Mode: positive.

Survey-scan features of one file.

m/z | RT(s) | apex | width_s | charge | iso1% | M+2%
159.971 | 256 | 1.2e1 | 4 | - | - | -
115.966 | 256 | 1.8e1 | 12 | - | - | -
325.045 | 258 | 2.7e1 | 5 | - | - | -
1212.319 | 258 | 4.6e1 | 2 | - | - | -
1213.295 | 258 | 3.9e1 | 4 | 1 | 36 | -
633.126 | 258 | 3.1e1 | 4 | - | - | -
449.106 | 258 | 2.8e1 | 4 | - | - | -
1246.259 | 258 | 2.5e1 | 3 | - | - | -
945.161 | 258 | 2.2e1 | 4 | - | - | -
1189.325 | 258 | 1.8e1 | 3 | - | - | -
567.534 | 258 | 1.2e1 | 2 | - | - | -
648.570 | 259 | 2.8e1 | 5 | - | - | -
593.146 | 259 | 2.6e1 | 5 | - | - | -
689.109 | 259 | 1.1e1 | 3 | - | - | -
654.092 | 259 | 1.0e1 | 4 | - | - | -
317.059 | 259 | 9.5e0 | 4 | - | - | -
529.045 | 259 | 4.1e1 | 3 | - | - | -
279.169 | 260 | 1.8e1 | 4 | - | - | -
577.146 | 260 | 3.4e1 | 3 | - | - | -
112.958 | 261 | 1.7e1 | 4 | - | - | -
111.987 | 261 | 1.2e1 | 5 | - | - | -
611.160 | 262 | 4.1e1 | 8 | - | - | -
156.969 | 262 | 1.2e1 | 9 | - | - | -
145.929 | 263 | 1.2e1 | 4 | - | - | -
147.045 | 264 | 2.6e1 | 3 | - | - | -
105.035 | 264 | 2.5e1 | 3 | - | - | -
407.059 | 264 | 2.1e1 | 3 | - | - | -
406.056 | 264 | 3.9e1 | 2 | 2 | 39 | -
197.084 | 264 | 3.6e1 | 4 | - | - | -
664.077 | 265 | 4.5e1 | 5 | - | - | -
536.242 | 265 | 1.9e1 | 7 | - | - | -
1543.402 | 265 | 3.5e1 | 2 | - | - | -
1436.304 | 265 | 2.4e1 | 2 | - | - | -
1596.351 | 265 | 2.2e1 | 3 | - | - | -
1433.369 | 266 | 3.0e1 | 2 | - | - | -
630.445 | 266 | 2.5e1 | 3 | - | - | -
801.194 | 266 | 5.0e1 | 3 | - | - | -
840.122 | 266 | 4.9e1 | 3 | - | - | -
663.129 | 266 | 3.2e1 | 3 | - | - | -
1467.303 | 266 | 1.8e1 | 4 | - | - | -
177.052 | 266 | 1.2e1 | 4 | - | - | -
652.123 | 267 | 2.5e1 | 3 | - | - | -
597.174 | 267 | 2.0e1 | 3 | - | - | -
724.094 | 267 | 1.7e1 | 3 | - | - | -
785.189 | 267 | 3.5e1 | 6 | - | - | -
340.045 | 267 | 3.2e1 | 2 | - | - | -
421.056 | 267 | 1.9e1 | 3 | - | - | -
579.177 | 268 | 4.9e1 | 4 | 1 | 39 | -
158.004 | 268 | 1.2e1 | 4 | - | - | -
611.172 | 268 | 3.9e1 | 5 | - | - | -
112.016 | 269 | 2.5e1 | 5 | - | - | -
577.159 | 269 | 2.4e1 | 8 | - | - | -
139.990 | 269 | 9.1e0 | 4 | - | - | -
112.961 | 270 | 1.2e1 | 5 | - | - | -
171.998 | 270 | 1.1e1 | 9 | - | - | -
737.089 | 270 | 1.9e1 | 5 | - | - | -
612.163 | 270 | 1.6e1 | 6 | - | - | -
114.972 | 270 | 1.1e1 | 4 | - | - | -
484.244 | 271 | 1.7e1 | 3 | - | - | -
515.237 | 271 | 1.4e1 | 3 | - | - | -
141.963 | 272 | 4.0e1 | 6 | - | - | -
771.208 | 272 | 3.5e1 | 4 | - | - | -
653.142 | 272 | 4.5e1 | 5 | - | - | -
182.973 | 272 | 1.1e1 | 6 | - | - | -
569.314 | 273 | 2.3e1 | 3 | - | - | -
110.018 | 273 | 2.0e1 | 12 | - | - | -
331.083 | 273 | 1.2e1 | 3 | - | - | -
139.024 | 273 | 9.1e0 | 4 | - | - | -
777.093 | 273 | 2.2e1 | 3 | - | - | -
279.172 | 274 | 4.1e1 | 3 | 1 | 27 | -
115.968 | 274 | 1.8e1 | 8 | - | - | -
496.222 | 275 | 1.8e1 | 2 | - | - | -
594.172 | 275 | 1.6e1 | 5 | - | - | -
112.961 | 275 | 1.1e1 | 8 | - | - | -
577.162 | 276 | 2.9e1 | 4 | - | - | -
169.977 | 277 | 2.1e1 | 5 | - | - | -
581.155 | 278 | 3.1e1 | 4 | 1 | 55 | -
117.936 | 278 | 1.1e1 | 7 | - | - | -
378.094 | 278 | 1.5e1 | 4 | - | - | -
670.169 | 280 | 2.5e1 | 3 | - | - | -
521.199 | 280 | 4.4e1 | 2 | 1 | 23 | -
559.169 | 280 | 2.0e1 | 3 | - | - | -
233.082 | 280 | 1.9e1 | 2 | - | - | -
193.090 | 280 | 1.8e1 | 4 | - | - | -
158.005 | 281 | 1.4e1 | 13 | - | - | -
609.186 | 281 | 3.2e1 | 4 | - | - | -
100.512 | 281 | 1.1e1 | 5 | - | - | -
577.154 | 282 | 4.2e1 | 14 | - | - | -
114.970 | 282 | 1.3e1 | 11 | - | - | -
171.993 | 282 | 1.2e1 | 8 | - | - | -
360.159 | 283 | 3.4e1 | 2 | - | - | -
332.162 | 283 | 9.7e0 | 3 | - | - | -
375.006 | 283 | 2.1e1 | 3 | - | - | -
229.977 | 283 | 1.5e1 | 4 | - | - | -
112.016 | 284 | 2.1e1 | 9 | - | - | -
169.978 | 284 | 1.4e1 | 2 | - | - | -
597.162 | 285 | 9.1e0 | 3 | - | - | -
141.961 | 285 | 5.0e1 | 40 | - | - | -
656.177 | 285 | 1.9e1 | 4 | - | - | -
448.101 | 285 | 1.5e1 | 2 | - | - | -
186.961 | 286 | 4.2e1 | 2 | - | - | -
139.989 | 286 | 1.1e1 | 5 | - | - | -
655.183 | 286 | 3.8e1 | 3 | - | - | -
100.508 | 286 | 1.3e1 | 20 | - | - | -
158.011 | 287 | 1.3e1 | 3 | - | - | -
145.934 | 287 | 1.2e1 | 4 | - | - | -
110.018 | 288 | 1.5e1 | 30 | - | - | -
171.996 | 288 | 1.3e1 | 4 | - | - | -
154.998 | 289 | 1.6e1 | 3 | - | - | -
100.510 | 289 | 1.5e1 | 4 | - | - | -
236.939 | 289 | 1.1e1 | 5 | - | - | -
578.162 | 290 | 1.5e1 | 5 | - | - | -
112.959 | 290 | 1.2e1 | 7 | - | - | -
758.357 | 290 | 1.2e1 | 4 | - | - | -
139.027 | 291 | 1.1e1 | 4 | - | - | -
827.680 | 291 | 2.6e1 | 3 | - | - | -
815.200 | 291 | 2.4e1 | 4 | - | - | -
463.125 | 291 | 2.3e1 | 3 | - | - | -
428.572 | 291 | 1.6e1 | 2 | - | - | -
678.082 | 292 | 3.7e1 | 4 | - | - | -
679.095 | 292 | 3.5e1 | 4 | - | - | -
817.210 | 292 | 2.0e1 | 3 | - | - | -
1624.379 | 292 | 3.0e1 | 3 | - | - | -
857.148 | 292 | 2.6e1 | 3 | - | - | -
1593.416 | 292 | 2.0e1 | 3 | - | - | -
414.065 | 293 | 1.9e1 | 4 | - | - | -
826.140 | 293 | 5.0e1 | 4 | - | - | -
1594.355 | 293 | 4.7e1 | 3 | 1 | 102 | 59
809.151 | 293 | 2.3e1 | 6 | 1 | 74 | -
840.141 | 293 | 2.0e1 | 3 | - | - | -
799.172 | 293 | 1.9e1 | 3 | - | - | -
165.055 | 293 | 1.7e1 | 3 | - | - | -
195.066 | 293 | 1.5e1 | 2 | - | - | -
914.129 | 293 | 1.4e1 | 5 | - | - | -
398.057 | 293 | 1.1e1 | 4 | - | - | -
797.665 | 294 | 3.9e1 | 3 | 1 | 44 | -
413.061 | 294 | 3.7e1 | 4 | - | - | -
770.213 | 294 | 3.7e1 | 4 | - | - | -
1541.443 | 294 | 2.6e1 | 4 | - | - | -
824.631 | 294 | 2.3e1 | 4 | - | - | -
159.964 | 294 | 1.5e1 | 5 | - | - | -
625.182 | 295 | 3.1e1 | 6 | - | - | -
624.271 | 295 | 1.5e1 | 5 | - | - | -
946.295 | 295 | 9.6e0 | 3 | - | - | -
156.973 | 297 | 9.2e0 | 5 | - | - | -
114.969 | 298 | 1.6e1 | 13 | - | - | -
145.934 | 298 | 1.5e1 | 6 | - | - | -
580.162 | 298 | 9.1e0 | 5 | - | - | -
567.170 | 299 | 3.4e1 | 3 | - | - | -
169.978 | 300 | 1.7e1 | 6 | - | - | -
115.967 | 301 | 2.1e1 | 33 | - | - | -
534.212 | 301 | 2.1e1 | 4 | - | - | -
515.198 | 302 | 2.5e1 | 4 | - | - | -
102.092 | 302 | 1.3e1 | 4 | - | - | -
331.087 | 303 | 3.0e1 | 3 | - | - | -
701.191 | 303 | 1.6e1 | 5 | - | - | -
597.169 | 303 | 9.1e0 | 3 | - | - | -
661.189 | 303 | 3.9e1 | 4 | - | - | -
111.984 | 303 | 2.4e1 | 2 | - | - | -
156.976 | 303 | 1.5e1 | 4 | - | - | -
596.276 | 304 | 3.0e1 | 5 | - | - | -
493.138 | 304 | 2.3e1 | 4 | - | - | -
169.981 | 304 | 1.6e1 | 3 | - | - | -
595.165 | 304 | 4.6e1 | 6 | - | - | -
611.191 | 304 | 1.2e1 | 5 | - | - | -
112.959 | 305 | 1.0e1 | 6 | - | - | -
510.132 | 306 | 3.2e1 | 3 | - | - | -
478.118 | 307 | 9.6e0 | 3 | - | - | -
156.967 | 307 | 9.1e0 | 3 | - | - | -
599.144 | 307 | 1.9e1 | 4 | - | - | -
126.959 | 308 | 9.1e0 | 4 | - | - | -
553.257 | 308 | 1.6e1 | 4 | - | - | -
787.215 | 309 | 4.1e1 | 4 | 1 | 48 | -
552.263 | 309 | 3.0e1 | 6 | - | - | -
100.511 | 309 | 1.4e1 | 8 | - | - | -
177.052 | 309 | 1.0e1 | 4 | - | - | -
393.209 | 310 | 3.4e1 | 3 | - | - | -
111.986 | 310 | 2.0e1 | 6 | - | - | -
158.001 | 311 | 1.2e1 | 5 | - | - | -
793.184 | 311 | 1.5e1 | 2 | - | - | -
102.091 | 311 | 9.1e0 | 4 | - | - | -
799.177 | 312 | 3.4e1 | 3 | - | - | -
655.183 | 312 | 2.1e1 | 3 | - | - | -
112.960 | 313 | 1.2e1 | 5 | - | - | -
139.989 | 313 | 1.3e1 | 6 | - | - | -
111.983 | 314 | 2.4e1 | 9 | - | - | -
209.156 | 314 | 2.1e1 | 3 | - | - | -
433.109 | 314 | 2.1e1 | 3 | - | - | -
655.192 | 314 | 2.0e1 | 5 | - | - | -
191.142 | 314 | 1.6e1 | 5 | - | - | -
117.939 | 314 | 9.2e0 | 5 | - | - | -
158.006 | 315 | 1.2e1 | 4 | - | - | -
111.519 | 315 | 1.1e1 | 13 | - | - | -
761.249 | 315 | 1.3e1 | 2 | - | - | -
757.176 | 315 | 1.0e1 | 3 | - | - | -
263.974 | 316 | 1.7e1 | 4 | - | - | -
112.957 | 316 | 1.2e1 | 3 | - | - | -
891.193 | 317 | 3.7e1 | 3 | - | - | -
875.190 | 317 | 1.2e1 | 5 | - | - | -
149.031 | 318 | 1.2e1 | 3 | - | - | -
